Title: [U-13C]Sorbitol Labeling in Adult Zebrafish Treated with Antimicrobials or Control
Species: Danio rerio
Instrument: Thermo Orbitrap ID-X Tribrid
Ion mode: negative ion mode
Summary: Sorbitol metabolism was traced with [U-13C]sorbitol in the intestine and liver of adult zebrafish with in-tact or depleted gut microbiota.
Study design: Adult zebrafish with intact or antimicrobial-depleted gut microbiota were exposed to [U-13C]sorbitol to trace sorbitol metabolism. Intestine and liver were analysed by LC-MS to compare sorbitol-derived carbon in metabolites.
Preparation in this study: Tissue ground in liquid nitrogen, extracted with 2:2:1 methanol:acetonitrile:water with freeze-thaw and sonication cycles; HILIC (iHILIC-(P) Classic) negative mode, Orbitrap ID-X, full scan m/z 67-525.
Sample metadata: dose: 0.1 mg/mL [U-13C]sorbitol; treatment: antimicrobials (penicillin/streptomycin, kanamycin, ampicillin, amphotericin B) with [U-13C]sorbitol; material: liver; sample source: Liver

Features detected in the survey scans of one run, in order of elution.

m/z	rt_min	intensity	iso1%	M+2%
98.957	13.52	3.5e3	-	-
160.993	13.52	3.5e3	-	-
174.972	13.53	7.4e3	-	-
194.939	13.53	6.6e3	-	-
173.425	13.53	5.8e3	-	-
274.934	13.53	5.7e3	-	-
125.900	13.53	5.6e3	-	-
162.940	13.53	5.1e3	-	-
116.072	13.53	4.9e3	-	-
75.009	13.53	4.3e3	-	-
115.041	13.53	4.0e3	-	-
338.969	13.53	3.4e3	-	-
272.924	13.53	2.3e4	-	-
216.919	13.53	6.6e3	-	-
175.031	13.53	5.5e3	-	-
348.838	13.53	5.0e3	-	-
352.925	13.53	4.7e3	-	-
278.932	13.53	4.2e3	-	-
121.031	13.53	3.3e3	-	-
294.960	13.54	1.2e4	-	-
232.893	13.54	6.9e3	-	-
278.929	13.54	5.2e3	-	-
392.937	13.54	4.7e3	-	-
174.932	13.54	4.4e3	-	-
175.055	13.54	4.3e3	-	-
293.178	13.54	3.9e3	-	-
157.012	13.54	3.6e3	-	-
157.074	13.54	3.6e3	-	-
98.956	13.55	7.6e3	-	-
332.871	13.55	5.0e3	-	-
402.011	13.55	3.9e3	-	-
79.957	13.55	3.7e3	-	-
158.971	13.55	3.5e3	-	-
76.979	13.55	3.3e3	-	-
392.893	13.56	2.7e4	-	-
141.013	13.56	2.7e4	-	-
336.971	13.56	2.4e4	15	-
314.896	13.56	5.3e3	-	-
430.849	13.56	4.3e3	-	-
272.926	13.57	1.7e4	-	-
448.815	13.57	1.5e4	-	-
310.880	13.57	1.2e4	-	-
173.424	13.57	8.7e3	-	-
248.974	13.57	4.1e3	-	-
156.980	13.57	4.1e3	-	-
157.008	13.57	3.9e3	-	-
546.792	13.57	3.7e3	-	-
238.994	13.57	5.2e4	3	7
99.006	13.57	3.6e4	-	-
394.890	13.57	5.8e3	-	-
196.983	13.57	5.8e3	-	-
140.987	13.57	3.9e3	-	-
216.921	13.57	3.6e3	-	-
156.956	13.57	3.3e3	-	-
174.960	13.58	7.1e4	19	-
174.950	13.58	2.1e4	-	-
119.038	13.58	8.7e3	-	-
474.896	13.58	7.3e3	-	-
178.964	13.58	6.6e3	-	-
332.862	13.58	6.2e3	-	-
376.964	13.58	4.4e3	-	-
118.993	13.58	4.2e3	-	-
418.975	13.58	4.2e3	-	-
410.859	13.59	2.4e4	-	-
96.970	13.59	6.0e3	-	-
73.030	13.59	4.7e3	-	-
239.997	13.59	4.6e3	-	-
140.963	13.59	4.4e3	-	-
162.984	13.60	9.2e3	-	-
141.005	13.60	4.4e3	-	-
127.897	13.60	3.5e3	-	-
94.981	13.61	5.9e3	-	-
200.945	13.61	4.6e3	-	-
414.876	13.61	4.2e3	-	-
257.963	13.61	3.4e3	-	-
125.900	13.61	7.6e3	-	-
120.039	13.61	6.8e3	-	-
376.919	13.62	3.1e4	-	-
320.997	13.62	2.6e4	10	12
278.986	13.62	1.3e4	9	-
196.934	13.62	1.2e4	-	-
178.963	13.62	9.6e3	-	-
173.424	13.63	6.9e3	-	-
458.923	13.63	5.3e3	-	-
130.088	13.63	5.0e3	-	-
316.888	13.63	3.5e3	-	-
117.020	13.63	3.3e3	-	-
372.904	13.64	5.5e4	-	-
432.841	13.64	1.3e4	-	-
181.011	13.65	1.7e4	-	-
224.025	13.65	7.0e3	-	-
398.901	13.65	5.7e3	-	-
344.958	13.65	3.7e3	-	-
262.955	13.65	7.6e3	-	-
279.945	13.65	6.3e3	-	-
514.845	13.65	5.3e3	-	-
316.898	13.66	9.0e3	-	-
279.948	13.66	5.4e3	-	-
306.027	13.66	5.1e3	-	-
127.002	13.67	9.1e3	-	-
360.990	13.67	6.3e3	-	-
198.943	13.67	5.9e3	-	-
262.958	13.67	4.0e3	-	-
158.950	13.67	4.0e3	-	-
82.003	13.67	3.9e3	-	-
178.972	13.67	3.4e3	-	-
174.953	13.68	3.4e4	-	-
78.959	13.68	9.2e3	-	-
403.001	13.68	5.5e3	-	-
498.871	13.68	4.6e3	-	-
143.991	13.68	4.4e3	-	-
146.967	13.68	3.7e3	-	-
88.041	13.68	3.6e3	-	-
360.946	13.69	3.5e4	7	-
416.867	13.69	1.5e4	-	-
328.985	13.69	4.8e3	-	-
306.029	13.69	3.3e3	-	-
263.013	13.70	2.1e4	7	-
464.931	13.70	3.3e3	-	-
394.885	13.70	2.9e4	-	-
146.966	13.70	8.3e3	-	-
387.027	13.70	8.3e3	-	-
345.016	13.70	7.6e3	-	-
116.973	13.70	4.7e3	-	-
141.020	13.71	1.1e5	5	-
305.024	13.71	6.9e4	-	-
141.023	13.71	2.5e4	-	-
127.001	13.71	1.4e4	-	-
382.927	13.71	8.0e3	-	-
442.948	13.71	5.9e3	-	-
197.942	13.71	5.9e3	-	-
223.027	13.71	5.0e3	-	-
181.010	13.72	5.5e4	-	-
196.944	13.72	1.1e4	-	-
142.996	13.72	1.1e4	-	-
116.928	13.72	3.4e3	-	-
246.981	13.73	9.6e3	-	-
119.038	13.73	7.0e3	-	-
174.961	13.74	5.9e4	-	-
300.924	13.74	1.4e4	-	-
141.076	13.74	3.4e3	-	-
78.959	13.75	3.9e4	-	-
141.033	13.75	5.1e3	-	-
246.983	13.76	6.5e3	-	-
204.971	13.76	3.4e3	-	-
123.903	13.76	6.7e3	-	-
116.972	13.76	5.4e3	-	-
130.088	13.76	5.1e3	-	-
293.178	13.76	3.5e3	-	-
141.021	13.77	7.8e4	-	-
78.959	13.77	5.8e4	-	-
141.022	13.77	4.6e4	-	-
141.025	13.77	1.2e4	-	-
182.990	13.77	1.0e4	-	-
120.039	13.77	3.7e3	-	-
68.996	13.78	6.4e3	-	-
196.945	13.79	7.6e3	-	-
96.970	13.79	3.6e3	-	-
141.028	13.80	5.1e3	-	-
123.902	13.82	1.3e4	-	-
305.069	13.84	9.6e3	29	-
196.934	13.84	5.6e3	-	-
611.146	13.84	5.1e3	40	-
174.951	13.86	1.3e4	-	-
123.903	13.87	2.3e4	-	-
174.961	13.90	7.2e4	-	-
156.950	13.90	7.5e3	-	-
196.945	13.90	4.4e3	-	-
78.959	13.91	6.6e4	-	-
73.030	13.91	4.8e3	-	-
174.959	13.92	6.9e4	-	-
114.936	13.94	1.0e4	-	-
125.900	13.95	2.4e4	-	-
78.959	13.98	6.8e4	-	-
154.966	13.99	3.2e3	-	-
166.975	14.01	8.9e3	-	-
256.949	14.02	4.6e3	-	-
174.884	14.02	3.3e3	-	-
78.959	14.03	6.6e4	-	-
120.038	14.03	7.3e3	-	-
103.040	14.04	1.4e4	-	-
87.009	14.05	3.9e3	-	-
156.942	14.05	3.8e3	-	-
174.961	14.07	7.9e4	-	-
174.959	14.07	6.6e4	-	-
255.235	14.07	8.5e3	-	-
119.037	14.07	8.4e3	-	-
112.988	14.07	7.3e3	-	-
112.988	14.07	5.3e3	-	-
116.072	14.07	3.9e3	-	-
78.959	14.09	5.6e4	-	-
202.079	14.09	2.2e4	-	-
174.974	14.10	4.3e3	-	-
125.900	14.11	3.4e4	-	-
141.013	14.12	7.0e3	-	-
101.025	14.12	3.4e3	-	-
201.027	14.13	4.2e3	-	-
78.959	14.14	6.2e4	-	-
174.952	14.14	3.6e4	-	-
156.942	14.17	3.6e3	-	-
